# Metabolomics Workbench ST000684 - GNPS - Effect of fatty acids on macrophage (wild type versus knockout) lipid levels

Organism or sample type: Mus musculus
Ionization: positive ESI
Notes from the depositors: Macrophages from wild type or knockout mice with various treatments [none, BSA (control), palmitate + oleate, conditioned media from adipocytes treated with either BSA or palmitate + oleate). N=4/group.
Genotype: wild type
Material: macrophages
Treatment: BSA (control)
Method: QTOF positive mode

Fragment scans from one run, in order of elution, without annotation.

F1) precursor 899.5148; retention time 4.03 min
639.4814	10
885.3522	9
885.3840	5
891.3877	100
892.3556	12
892.3866	26
893.3553	5
894.3891	11

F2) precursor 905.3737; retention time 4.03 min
770.2993	5
810.3337	4
885.3696	9
886.3722	10
887.3741	6
888.3771	100

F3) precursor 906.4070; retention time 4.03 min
886.3702	9
887.3711	9
888.3732	9
889.3822	100
906.3978	19

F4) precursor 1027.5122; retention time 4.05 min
143.1174	12
143.1536	100
885.3553	19
886.3690	4
907.3481	15
909.3582	4
967.3361	12
967.3736	27
968.3533	5
986.3035	5
1027.5129	70

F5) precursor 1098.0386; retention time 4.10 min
885.3663	100
886.3657	86
887.3754	11
902.3947	20
902.8966	10
903.4003	19

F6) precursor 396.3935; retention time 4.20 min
59.0624	100
84.0776	5
295.1989	6
361.2218	7
364.3402	7
378.3178	8
379.3224	7
396.3949	94

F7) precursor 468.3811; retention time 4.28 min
88.1116	10
89.0626	12
89.1154	5
177.1103	21
283.1779	100
367.3087	14
408.3706	5
419.3604	13
427.3754	11
433.3259	5
433.3887	32
450.4018	13
451.3695	39
451.4342	12

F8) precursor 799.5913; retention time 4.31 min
149.0229	32
150.0255	8
167.0332	8
184.0719	42
185.0737	6
261.1526	7
279.1581	11
391.2840	96
392.2881	93
409.3170	5
616.5168	44
658.5142	8
740.5179	41
781.5502	100

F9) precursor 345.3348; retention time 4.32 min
98.9846	9
155.0287	7
173.0469	9
181.0144	24
229.0971	8
234.0398	12
285.1642	69
309.2492	7
327.0858	10
327.2671	21
328.0075	14
328.0826	100
328.2217	14
328.9928	12

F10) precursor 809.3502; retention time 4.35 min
309.2402	37
310.2406	16
385.2742	19
386.2739	32
413.2526	9
624.5163	8
650.5121	11
668.5284	29
751.5591	10
751.5818	14
791.5355	18
791.5706	9
792.4940	13
809.3531	100

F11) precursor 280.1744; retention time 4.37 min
121.0290	5
149.0233	99
150.0267	100
205.0862	5
206.0900	17

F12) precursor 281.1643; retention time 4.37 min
122.0287	4
149.0234	54
150.0264	76
151.0282	100
206.0885	6
207.0912	18
281.1667	23
